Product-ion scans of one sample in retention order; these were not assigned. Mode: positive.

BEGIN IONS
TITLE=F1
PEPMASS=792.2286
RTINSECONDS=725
99.085 440
117.095 703
175.137 595
424.272 518
447.295 485
453.295 432
496.332 460
744.845 612
745.180 999
745.515 641
END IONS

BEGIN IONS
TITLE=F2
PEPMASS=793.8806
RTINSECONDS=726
117.095 62
409.269 57
453.296 53
467.310 60
482.313 62
511.337 62
744.845 80
745.176 106
745.515 57
793.879 999
END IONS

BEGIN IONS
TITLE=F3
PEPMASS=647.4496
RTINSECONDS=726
117.094 492
409.269 410
438.285 360
447.293 372
460.299 382
525.348 463
583.396 396
644.932 933
645.185 999
645.429 871
END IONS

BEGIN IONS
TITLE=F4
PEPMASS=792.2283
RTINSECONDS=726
117.095 736
409.270 564
424.273 580
438.291 610
467.310 528
482.315 557
737.501 639
744.844 577
745.181 999
767.515 507
END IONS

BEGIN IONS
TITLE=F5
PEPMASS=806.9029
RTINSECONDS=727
117.095 999
233.179 683
438.287 637
447.293 628
467.311 648
475.309 633
533.348 631
562.371 720
679.462 579
737.499 612
END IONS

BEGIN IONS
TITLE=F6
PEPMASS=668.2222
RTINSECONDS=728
117.095 839
467.308 607
496.329 709
525.349 523
563.370 490
648.437 483
648.686 489
665.956 646
666.208 939
666.453 999
END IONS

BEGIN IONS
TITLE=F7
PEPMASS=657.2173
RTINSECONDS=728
409.271 595
438.288 715
447.294 682
467.307 823
496.328 768
525.348 848
541.347 663
554.376 999
569.378 565
621.417 643
END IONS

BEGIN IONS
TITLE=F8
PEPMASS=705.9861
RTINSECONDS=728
117.095 383
233.176 360
702.732 597
702.979 453
703.229 408
703.469 823
703.723 999
703.969 822
704.221 707
704.471 715
END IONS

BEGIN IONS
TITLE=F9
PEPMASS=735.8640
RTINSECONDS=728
117.095 995
175.135 853
389.252 727
409.268 755
438.290 800
447.293 897
467.309 972
505.335 738
563.375 999
621.416 653
END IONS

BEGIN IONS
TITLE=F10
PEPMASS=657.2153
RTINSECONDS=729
117.095 748
175.137 727
438.290 906
447.294 792
467.311 999
496.333 909
525.355 996
525.856 735
554.372 730
583.400 730
END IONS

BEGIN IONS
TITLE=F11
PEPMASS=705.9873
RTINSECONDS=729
117.096 599
175.139 322
410.265 330
702.980 424
703.238 310
703.476 435
703.727 999
703.972 987
704.224 416
704.469 349
END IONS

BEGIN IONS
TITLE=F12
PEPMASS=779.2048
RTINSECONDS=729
117.095 120
431.282 90
467.310 77
489.322 85
505.335 69
518.345 73
621.418 74
737.503 74
759.857 119
779.204 999
END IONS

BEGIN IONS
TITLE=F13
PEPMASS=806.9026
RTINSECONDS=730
99.085 901
117.096 999
175.136 796
438.286 779
446.287 785
467.313 842
475.309 985
504.336 819
562.366 836
795.547 774
END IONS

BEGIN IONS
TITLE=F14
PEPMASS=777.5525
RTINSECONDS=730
175.137 580
438.290 503
460.303 397
467.312 426
496.331 443
621.418 394
759.521 414
774.201 694
774.535 999
774.869 529
END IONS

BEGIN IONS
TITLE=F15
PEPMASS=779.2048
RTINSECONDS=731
117.095 59
175.136 63
409.268 65
431.280 56
438.290 55
489.324 62
496.330 58
759.523 68
759.858 62
779.204 999
END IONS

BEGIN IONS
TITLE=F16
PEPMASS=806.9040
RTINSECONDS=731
117.096 904
175.136 999
233.178 979
389.252 592
447.295 648
467.309 710
475.308 719
505.339 603
533.349 654
554.373 600
END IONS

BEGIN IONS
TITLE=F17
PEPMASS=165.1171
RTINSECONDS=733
66.039 79
83.063 63
107.064 999
124.090 459
125.091 52
148.091 148
END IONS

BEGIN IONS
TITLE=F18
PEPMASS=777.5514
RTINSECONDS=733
117.095 733
409.269 345
460.303 335
467.310 429
679.464 374
759.519 498
759.854 546
774.208 624
774.531 999
774.863 646
END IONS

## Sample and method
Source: Mus musculus
Acquired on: impact
Health: Chagas disease (infected)
Latitude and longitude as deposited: 32.84 N, 117.26 W
Infection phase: post
Extract: 50% methanol
Treatment: Trypanosoma cruzi infection (CL+Luc)
Time: day 17 post-infection
Material: feces
Method: LC-MS C18 positive ESI, maXis Impact
